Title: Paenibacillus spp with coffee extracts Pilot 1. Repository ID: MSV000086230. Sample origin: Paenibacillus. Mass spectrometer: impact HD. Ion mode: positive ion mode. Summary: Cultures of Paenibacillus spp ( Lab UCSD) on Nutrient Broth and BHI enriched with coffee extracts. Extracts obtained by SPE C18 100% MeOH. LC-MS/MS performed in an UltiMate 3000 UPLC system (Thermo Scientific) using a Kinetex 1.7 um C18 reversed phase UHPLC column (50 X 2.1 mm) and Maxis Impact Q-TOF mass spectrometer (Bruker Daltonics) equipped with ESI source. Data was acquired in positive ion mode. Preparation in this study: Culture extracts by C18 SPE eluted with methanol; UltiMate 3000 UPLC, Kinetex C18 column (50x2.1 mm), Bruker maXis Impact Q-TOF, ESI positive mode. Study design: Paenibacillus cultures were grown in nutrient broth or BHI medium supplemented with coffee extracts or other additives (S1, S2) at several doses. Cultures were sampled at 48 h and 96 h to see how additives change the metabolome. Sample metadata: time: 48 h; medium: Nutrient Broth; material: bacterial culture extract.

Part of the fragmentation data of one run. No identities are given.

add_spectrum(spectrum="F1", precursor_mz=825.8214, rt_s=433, peaks=[(230.922,49),(438.281,46),(454.956,78),(467.304,58),(525.343,50),(685.440,67),(686.435,114),(687.447,52),(754.467,47),(761.263,46),(779.520,50),(783.043,46),(783.539,64),(784.033,67),(786.522,73),(786.781,75),(787.038,53),(787.278,51),(788.515,49),(794.953,48),(795.543,53),(805.292,88),(808.537,86),(808.795,76),(809.071,63),(809.296,51),(809.548,74),(815.560,48),(823.054,58),(823.307,83),(823.554,224),(823.955,44),(824.050,55),(824.134,46),(824.280,45),(825.823,999)])

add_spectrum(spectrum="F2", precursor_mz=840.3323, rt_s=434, peaks=[(268.985,52),(380.237,61),(409.260,66),(435.278,60),(532.034,54),(687.446,52),(761.778,55),(786.550,52),(794.550,71),(794.792,67),(797.540,57),(797.784,52),(808.809,53),(816.297,65),(816.558,66),(819.552,97),(819.797,127),(820.300,72),(820.381,70),(825.568,183),(825.817,394),(826.071,502),(826.320,251),(826.565,178),(826.814,52),(827.068,63),(836.738,69),(836.833,103),(837.071,95),(837.330,131),(837.576,108),(837.832,62),(837.977,60),(838.318,58),(838.798,68),(840.335,999)])

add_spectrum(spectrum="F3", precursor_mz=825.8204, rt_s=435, peaks=[(172.958,74),(228.966,62),(438.284,56),(454.959,92),(493.331,87),(525.347,58),(587.549,62),(685.441,84),(686.434,80),(728.487,55),(779.537,64),(783.027,85),(783.281,87),(783.783,66),(786.778,72),(787.039,60),(787.288,82),(794.521,62),(805.044,94),(805.539,55),(808.550,151),(808.793,84),(809.052,91),(810.266,62),(822.049,60),(822.236,70),(822.572,59),(822.921,57),(823.056,134),(823.306,116),(823.550,198),(823.781,70),(824.040,103),(824.158,75),(824.295,54),(825.822,999)])

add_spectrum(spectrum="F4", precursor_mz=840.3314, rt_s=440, peaks=[(230.921,48),(240.947,63),(438.289,43),(525.351,70),(686.433,86),(687.432,44),(772.524,49),(794.035,44),(794.278,63),(797.544,46),(797.782,63),(805.296,57),(816.563,64),(819.804,51),(820.045,126),(820.291,53),(820.552,54),(820.786,74),(823.554,47),(825.572,243),(825.822,247),(826.073,378),(826.325,267),(826.411,50),(826.571,160),(826.812,83),(827.056,64),(827.319,46),(836.574,122),(836.829,115),(837.076,74),(837.144,44),(837.334,77),(837.577,122),(838.059,45),(840.332,999)])

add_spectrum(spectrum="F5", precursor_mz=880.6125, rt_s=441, peaks=[(186.105,14),(380.239,16),(389.251,11),(409.257,11),(438.281,19),(438.782,10),(467.309,21),(496.331,17),(525.352,22),(554.371,15),(583.390,13),(612.908,12),(641.434,12),(825.816,13),(826.073,14),(840.078,23),(840.331,35),(840.582,46),(840.841,12),(841.093,17),(841.327,14),(841.817,13),(853.598,12),(861.264,11),(862.604,11),(876.862,12),(877.105,13),(877.359,14),(877.603,21),(877.853,30),(878.097,30),(878.340,22),(878.600,20),(878.854,21),(879.085,19),(880.612,999)])

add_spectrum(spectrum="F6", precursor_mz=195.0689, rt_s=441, peaks=[(69.011,55),(83.030,47),(110.043,243),(123.016,188),(138.041,999),(195.071,177)])

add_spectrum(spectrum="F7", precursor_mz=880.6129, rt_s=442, peaks=[(175.112,10),(380.236,10),(409.260,12),(438.282,15),(467.303,17),(467.804,10),(496.326,15),(525.344,12),(554.373,11),(554.875,10),(583.890,10),(612.410,16),(612.911,10),(641.427,9),(737.498,11),(825.821,11),(826.071,9),(826.325,11),(840.077,27),(840.334,41),(840.584,33),(840.836,29),(841.088,10),(841.329,10),(841.575,9),(841.822,13),(876.866,10),(877.363,9),(877.614,17),(877.850,17),(878.098,26),(878.345,24),(878.594,18),(878.841,11),(879.086,15),(880.612,999)])

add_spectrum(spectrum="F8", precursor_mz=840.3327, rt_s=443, peaks=[(473.977,38),(512.669,41),(551.372,40),(554.369,39),(670.451,39),(671.454,51),(686.442,43),(687.446,43),(787.029,48),(794.281,58),(797.536,78),(798.053,49),(801.038,38),(805.034,40),(816.569,58),(819.551,82),(820.052,114),(820.303,50),(823.298,47),(825.564,232),(825.822,485),(826.068,242),(826.321,240),(826.568,87),(826.823,55),(827.064,69),(836.592,62),(836.818,88),(837.069,108),(837.327,107),(837.451,50),(837.564,88),(837.818,68),(838.536,49),(838.790,48),(840.331,999)])

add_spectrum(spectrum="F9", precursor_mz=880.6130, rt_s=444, peaks=[(117.066,11),(409.259,18),(438.284,9),(438.785,10),(467.297,11),(496.326,12),(525.346,16),(525.850,9),(554.368,21),(583.393,9),(612.402,9),(641.434,12),(737.500,9),(826.076,11),(840.076,22),(840.333,24),(840.579,31),(840.832,23),(841.078,27),(841.328,9),(841.566,10),(841.818,10),(862.344,9),(862.840,10),(863.836,14),(876.858,20),(877.105,16),(877.359,14),(877.595,14),(877.849,22),(878.105,25),(878.347,37),(878.597,25),(878.841,10),(879.095,13),(880.612,999)])

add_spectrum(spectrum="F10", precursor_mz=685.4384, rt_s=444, peaks=[(64.943,10),(148.900,5),(172.959,10),(176.044,7),(184.872,10),(186.976,7),(228.966,7),(254.969,6),(519.255,14),(520.258,6),(665.952,27),(666.206,20),(666.456,27),(666.719,8),(666.954,8),(683.353,8),(683.437,6),(685.437,999)])

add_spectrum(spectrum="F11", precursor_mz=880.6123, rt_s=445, peaks=[(244.153,9),(380.239,18),(409.261,12),(438.283,20),(467.305,26),(467.806,10),(496.326,13),(496.829,9),(525.344,20),(554.368,17),(583.396,11),(670.457,13),(699.482,9),(819.805,9),(825.824,10),(840.082,30),(840.327,45),(840.584,47),(840.834,28),(841.089,23),(841.577,16),(841.824,11),(862.345,10),(862.602,9),(865.846,14),(866.589,10),(876.860,18),(877.105,20),(877.363,15),(877.593,21),(877.845,30),(878.102,25),(878.346,27),(878.590,20),(879.072,10),(880.613,999)])

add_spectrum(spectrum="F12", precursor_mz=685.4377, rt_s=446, peaks=[(104.964,11),(128.930,7),(132.960,6),(172.958,11),(184.871,6),(186.976,11),(214.953,7),(228.967,9),(254.967,10),(268.988,5),(519.256,18),(520.267,10),(665.953,18),(666.201,30),(666.458,10),(666.705,15),(666.956,9),(683.338,5),(685.437,999)])

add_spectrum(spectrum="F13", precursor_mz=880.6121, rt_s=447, peaks=[(409.258,13),(438.280,14),(447.287,9),(467.304,14),(467.806,9),(496.327,10),(525.346,14),(554.367,9),(554.871,12),(612.908,11),(728.485,10),(737.503,11),(757.509,9),(795.564,9),(826.070,14),(840.082,33),(840.334,51),(840.581,43),(840.828,32),(841.086,22),(841.324,14),(842.071,12),(853.584,11),(866.096,10),(866.597,11),(876.854,12),(877.097,10),(877.354,11),(877.597,14),(877.841,33),(878.093,30),(878.345,29),(878.598,28),(878.847,14),(879.080,22),(880.613,999)])

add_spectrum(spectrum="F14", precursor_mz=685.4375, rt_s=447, peaks=[(104.964,13),(172.960,7),(214.949,17),(240.953,6),(254.967,6),(519.251,10),(520.258,8),(666.201,36),(666.452,31),(666.701,11),(681.967,7),(683.577,7),(685.437,999)])

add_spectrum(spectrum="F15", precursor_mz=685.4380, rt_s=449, peaks=[(90.948,7),(104.964,9),(123.015,5),(172.960,5),(175.013,6),(186.975,9),(200.933,8),(205.023,5),(214.951,16),(228.965,10),(230.923,6),(519.264,17),(520.271,13),(665.949,28),(666.203,32),(666.458,21),(666.714,11),(666.959,7),(681.478,5),(681.967,7),(682.429,6),(683.343,5),(683.419,8),(685.438,999)])

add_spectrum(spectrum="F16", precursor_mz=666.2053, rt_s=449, peaks=[(90.949,30),(104.964,29),(184.870,38),(186.976,61),(214.951,121),(228.969,47),(240.951,45),(268.987,33),(291.210,32),(312.279,24),(322.193,30),(429.270,25),(438.279,33),(495.266,52),(496.269,33),(496.329,30),(519.258,208),(520.263,76),(525.349,22),(554.371,37),(583.392,52),(587.545,36),(588.554,25),(607.389,31),(608.383,29),(612.411,31),(641.939,32),(663.461,52),(663.769,30),(664.430,26),(666.203,999)])

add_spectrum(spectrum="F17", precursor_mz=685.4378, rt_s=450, peaks=[(104.963,10),(172.960,7),(175.015,6),(186.974,10),(214.953,7),(223.045,7),(252.864,5),(254.968,6),(519.256,28),(520.263,5),(553.466,8),(665.947,11),(666.209,28),(666.454,26),(666.714,14),(666.961,9),(683.436,5),(685.437,999)])

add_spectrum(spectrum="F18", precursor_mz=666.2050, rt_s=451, peaks=[(90.946,16),(157.080,21),(172.958,50),(184.872,22),(186.978,42),(214.952,51),(228.967,24),(240.948,20),(251.113,17),(252.862,18),(254.966,27),(268.985,23),(380.233,26),(400.249,16),(438.780,18),(447.288,27),(467.310,45),(473.974,16),(495.264,32),(519.260,176),(520.264,31),(525.346,33),(552.330,21),(554.372,50),(554.869,26),(583.390,24),(587.552,35),(607.391,19),(612.415,18),(663.451,36),(663.542,23),(664.433,17),(666.202,999)])

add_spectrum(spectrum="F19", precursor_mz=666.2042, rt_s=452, peaks=[(104.965,43),(132.963,23),(158.942,28),(172.960,35),(175.012,30),(176.049,23),(176.992,22),(186.976,47),(214.953,34),(228.969,55),(240.951,45),(254.968,31),(266.872,22),(331.204,18),(409.262,18),(437.280,20),(495.267,21),(496.325,49),(519.259,212),(520.266,29),(525.351,40),(551.338,27),(554.382,23),(583.400,36),(583.895,31),(587.551,43),(607.396,21),(608.390,23),(610.075,19),(612.410,20),(612.910,23),(663.365,28),(663.447,43),(664.435,27),(666.205,999)])

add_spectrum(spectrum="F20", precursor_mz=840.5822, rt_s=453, peaks=[(240.952,46),(435.279,53),(467.810,36),(473.973,47),(583.899,38),(641.428,37),(686.435,40),(728.999,56),(761.517,36),(786.781,35),(787.032,42),(797.534,50),(797.782,67),(798.033,40),(798.281,36),(809.045,37),(816.569,37),(819.800,73),(820.056,71),(820.319,38),(821.283,36),(823.305,42),(824.065,43),(825.567,152),(825.823,448),(826.076,378),(826.321,177),(826.570,177),(826.824,81),(836.824,57),(837.072,104),(837.334,104),(837.576,70),(838.059,57),(838.309,35),(840.582,999)])

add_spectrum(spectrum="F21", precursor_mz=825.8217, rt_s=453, peaks=[(186.973,46),(214.949,45),(240.951,69),(493.321,62),(512.673,72),(513.007,53),(641.430,49),(686.443,119),(729.009,49),(754.475,43),(761.520,87),(764.774,45),(766.552,81),(779.284,54),(783.274,65),(783.538,52),(783.787,49),(784.101,45),(786.530,45),(786.789,129),(787.033,90),(808.544,118),(808.789,90),(809.056,85),(809.296,63),(809.540,87),(822.313,62),(822.572,82),(823.057,94),(823.306,91),(823.564,193),(823.798,125),(824.051,65),(824.303,61),(825.822,999)])

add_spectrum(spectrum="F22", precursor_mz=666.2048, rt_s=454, peaks=[(104.963,34),(172.959,30),(184.864,18),(186.976,29),(187.982,25),(214.954,29),(226.936,17),(228.967,50),(240.950,18),(254.969,21),(311.289,19),(380.239,19),(409.261,48),(438.282,20),(447.287,23),(467.324,20),(467.803,31),(495.261,40),(496.332,45),(519.255,151),(520.260,28),(525.842,20),(551.328,27),(554.392,23),(554.864,18),(587.545,34),(641.920,23),(663.479,25),(664.515,27),(666.203,999)])

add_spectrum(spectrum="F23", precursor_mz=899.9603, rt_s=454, peaks=[(467.300,19),(496.332,35),(525.850,16),(583.399,15),(612.911,16),(670.453,16),(670.956,17),(766.544,34),(767.548,17),(826.312,15),(840.076,27),(840.324,25),(840.587,29),(840.827,16),(852.073,17),(852.833,17),(853.076,16),(853.582,16),(854.593,32),(854.846,29),(855.105,36),(855.346,22),(855.598,19),(880.279,430),(880.614,482),(880.946,362),(881.282,203),(881.617,76),(881.955,23),(884.107,19),(895.964,18),(897.578,16),(898.125,53),(898.376,138),(899.959,999)])

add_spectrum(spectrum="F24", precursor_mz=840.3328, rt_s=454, peaks=[(496.323,38),(570.728,35),(612.908,40),(686.442,55),(753.510,37),(768.558,58),(769.557,43),(797.551,38),(797.799,54),(808.542,54),(808.786,42),(819.800,47),(820.047,86),(820.302,46),(820.553,55),(823.315,37),(823.561,50),(824.063,38),(825.568,167),(825.821,221),(826.075,334),(826.321,282),(826.568,111),(827.056,42),(836.574,103),(836.841,83),(837.079,124),(837.328,111),(837.559,90),(837.755,49),(837.830,79),(838.265,36),(838.317,42),(838.561,45),(840.333,999)])

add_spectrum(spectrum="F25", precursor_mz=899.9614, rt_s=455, peaks=[(438.278,24),(467.299,14),(496.326,19),(525.344,18),(554.369,31),(583.391,22),(583.892,14),(766.546,55),(767.556,24),(825.566,17),(825.821,14),(826.067,19),(840.336,29),(840.581,31),(840.823,16),(841.824,23),(852.576,23),(852.831,20),(854.585,26),(854.844,36),(855.094,33),(855.347,37),(855.589,16),(879.834,17),(880.281,377),(880.614,465),(880.950,336),(881.284,189),(881.615,52),(881.946,29),(882.282,15),(883.862,16),(897.089,16),(898.127,66),(898.379,116),(899.961,999)])

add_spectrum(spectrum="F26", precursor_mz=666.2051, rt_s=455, peaks=[(90.947,26),(104.967,41),(166.983,20),(172.958,34),(214.950,67),(215.126,44),(228.963,29),(240.953,45),(254.971,54),(268.990,49),(351.217,25),(389.242,21),(446.954,22),(447.293,33),(495.262,46),(496.268,21),(519.258,206),(520.266,33),(525.348,31),(525.840,28),(526.454,22),(554.366,33),(554.871,22),(563.365,28),(587.545,38),(588.546,32),(608.394,30),(641.430,24),(663.522,32),(664.444,34),(666.203,999)])

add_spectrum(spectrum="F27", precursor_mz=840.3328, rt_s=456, peaks=[(409.258,39),(493.330,60),(686.443,63),(687.461,49),(772.263,44),(772.522,38),(783.284,45),(786.774,40),(794.293,79),(798.045,67),(805.553,40),(809.042,47),(819.559,64),(819.808,96),(820.053,181),(820.303,51),(823.057,40),(823.556,42),(825.563,220),(825.821,366),(826.071,348),(826.321,188),(826.570,166),(826.830,62),(827.174,42),(836.594,48),(836.829,95),(837.079,100),(837.139,62),(837.330,105),(837.581,76),(838.072,73),(838.328,57),(838.568,72),(838.807,58),(840.330,999)])

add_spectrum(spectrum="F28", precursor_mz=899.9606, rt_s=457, peaks=[(240.953,28),(409.259,19),(438.280,18),(467.303,16),(467.807,16),(496.327,18),(525.349,17),(583.394,16),(699.475,15),(728.501,19),(840.082,31),(840.338,35),(840.582,18),(840.839,31),(841.072,22),(851.585,17),(854.605,17),(854.845,26),(855.099,38),(855.345,28),(855.590,32),(856.100,15),(856.575,16),(862.351,15),(880.277,404),(880.612,501),(880.946,328),(881.280,172),(881.611,63),(881.945,35),(883.855,17),(896.294,18),(898.124,49),(898.369,134),(899.959,999)])

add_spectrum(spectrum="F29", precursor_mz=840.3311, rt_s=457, peaks=[(435.279,42),(454.965,46),(493.313,39),(512.667,39),(554.378,42),(686.441,80),(728.493,45),(794.292,58),(797.543,65),(798.041,69),(798.301,42),(804.793,38),(816.551,43),(819.565,65),(819.797,121),(820.058,150),(820.310,60),(820.547,72),(820.821,45),(823.556,39),(823.810,50),(824.296,49),(825.569,214),(825.820,369),(826.072,373),(826.317,312),(826.574,165),(826.820,98),(836.572,85),(836.826,140),(836.924,101),(837.086,104),(837.327,111),(837.566,53),(837.817,56),(840.333,999)])

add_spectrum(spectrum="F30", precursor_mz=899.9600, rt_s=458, peaks=[(172.959,29),(240.952,24),(409.257,18),(467.306,17),(525.347,22),(583.390,17),(766.556,20),(840.074,17),(840.333,27),(840.590,26),(840.827,27),(841.089,22),(841.582,24),(853.080,19),(854.597,26),(854.845,31),(855.093,44),(855.337,26),(855.597,23),(855.841,17),(862.591,21),(879.330,16),(879.832,17),(880.277,337),(880.613,408),(880.947,299),(881.283,176),(881.616,111),(881.949,29),(883.861,19),(884.367,20),(898.128,54),(898.376,136),(899.960,999)])

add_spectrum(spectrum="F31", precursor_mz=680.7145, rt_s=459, peaks=[(104.964,42),(172.958,19),(186.973,30),(214.945,23),(228.970,39),(254.970,26),(266.875,18),(313.185,18),(380.233,18),(409.264,37),(438.283,32),(496.330,34),(519.255,46),(551.326,25),(583.400,19),(607.388,21),(609.443,25),(610.451,31),(612.412,22),(621.413,19),(663.446,24),(665.952,102),(666.203,138),(666.452,157),(666.701,55),(666.956,29),(667.204,25),(677.213,30),(677.367,17),(677.468,21),(677.721,25),(678.347,19),(680.715,999)])

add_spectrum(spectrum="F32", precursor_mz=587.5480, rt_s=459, peaks=[(104.963,18),(128.930,10),(134.977,8),(146.985,7),(172.959,25),(176.045,9),(176.991,13),(184.871,12),(186.975,26),(254.961,9),(514.460,9),(519.259,188),(520.261,58),(521.262,12),(585.274,8),(585.533,12),(587.548,999)])

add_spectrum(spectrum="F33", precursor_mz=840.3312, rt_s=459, peaks=[(467.299,71),(512.673,51),(686.439,69),(687.436,46),(772.526,46),(786.535,44),(794.292,59),(797.790,72),(798.294,58),(798.537,42),(808.537,45),(816.570,85),(819.554,47),(819.808,98),(820.055,145),(820.304,55),(820.545,58),(821.056,50),(825.564,142),(825.821,418),(826.074,303),(826.323,381),(826.573,141),(826.818,63),(836.578,66),(836.829,81),(836.941,49),(837.073,136),(837.141,44),(837.327,60),(837.568,98),(837.798,54),(838.079,47),(838.560,52),(838.810,48),(840.334,999)])

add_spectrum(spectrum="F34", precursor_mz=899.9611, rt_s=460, peaks=[(380.232,16),(467.304,23),(496.329,15),(525.351,14),(554.371,15),(612.406,14),(766.544,22),(825.828,15),(826.067,18),(840.088,23),(840.338,29),(840.587,36),(840.839,24),(841.077,24),(841.578,20),(851.330,15),(852.575,19),(854.595,23),(854.842,36),(855.102,35),(855.346,30),(855.608,22),(855.842,15),(856.578,15),(879.084,17),(880.277,298),(880.613,419),(880.948,252),(881.283,137),(881.618,82),(881.949,22),(884.372,15),(897.581,16),(898.122,43),(898.380,86),(899.960,999)])

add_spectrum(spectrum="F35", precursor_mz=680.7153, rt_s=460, peaks=[(172.959,19),(184.873,16),(186.973,16),(214.952,16),(226.938,15),(228.967,19),(240.951,17),(254.969,41),(268.984,24),(389.242,23),(438.283,27),(467.305,19),(467.807,15),(495.261,17),(496.315,15),(519.266,27),(607.394,15),(608.386,15),(609.441,20),(621.416,17),(663.461,17),(665.954,130),(666.208,129),(666.455,99),(666.705,60),(666.956,24),(677.070,23),(677.473,31),(677.725,28),(678.456,20),(680.715,999)])

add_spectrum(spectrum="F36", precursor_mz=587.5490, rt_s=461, peaks=[(104.964,17),(158.943,10),(172.959,32),(176.046,11),(186.976,22),(200.937,15),(214.953,11),(228.966,13),(230.919,10),(254.966,25),(519.259,261),(520.262,82),(521.274,11),(584.382,11),(585.531,23),(587.549,999)])

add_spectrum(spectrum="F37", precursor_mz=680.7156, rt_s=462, peaks=[(172.958,48),(176.047,24),(186.974,26),(214.950,40),(226.936,20),(228.968,21),(240.950,26),(254.978,19),(371.232,17),(435.282,22),(438.284,35),(496.323,28),(519.257,29),(520.266,15),(525.848,29),(545.366,17),(551.323,27),(583.397,24),(607.392,29),(609.441,31),(612.409,33),(641.446,18),(663.464,24),(665.952,103),(666.201,91),(666.453,141),(666.708,28),(677.207,25),(677.447,17),(677.489,25),(680.713,999)])

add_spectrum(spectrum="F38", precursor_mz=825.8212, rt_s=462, peaks=[(532.352,47),(670.458,41),(685.440,57),(686.438,98),(687.448,37),(779.528,52),(779.788,37),(780.024,41),(783.283,48),(783.538,55),(786.299,37),(786.546,49),(787.037,53),(790.546,74),(793.145,37),(797.532,58),(808.791,76),(809.294,51),(810.535,38),(811.054,38),(811.557,36),(812.293,60),(812.544,49),(822.314,46),(822.718,66),(823.054,87),(823.307,260),(823.553,106),(823.804,116),(824.065,39),(824.109,46),(824.289,46),(825.821,999)])

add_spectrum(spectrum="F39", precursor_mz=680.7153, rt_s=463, peaks=[(104.966,24),(117.064,21),(172.957,26),(186.104,21),(214.950,28),(228.974,17),(230.923,24),(240.950,49),(254.969,27),(351.714,26),(380.238,16),(438.287,21),(474.310,18),(495.265,22),(496.832,18),(505.338,17),(519.262,28),(551.322,36),(554.373,41),(583.901,26),(607.393,35),(641.426,22),(663.457,17),(665.949,72),(666.205,197),(666.455,142),(666.703,76),(666.954,20),(677.212,41),(677.470,40),(680.715,999)])

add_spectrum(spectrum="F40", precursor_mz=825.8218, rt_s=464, peaks=[(172.957,51),(240.950,43),(254.971,46),(415.929,49),(435.282,48),(438.283,42),(525.342,57),(570.717,54),(685.435,51),(686.441,128),(750.514,82),(761.256,44),(781.535,42),(783.540,54),(786.542,49),(787.033,68),(797.545,43),(805.045,79),(808.546,78),(808.787,76),(809.042,89),(809.540,63),(810.548,47),(810.753,45),(811.308,48),(811.554,42),(822.330,70),(822.800,49),(823.063,89),(823.306,155),(823.556,184),(823.810,119),(823.951,49),(824.038,52),(824.303,65),(825.822,999)])
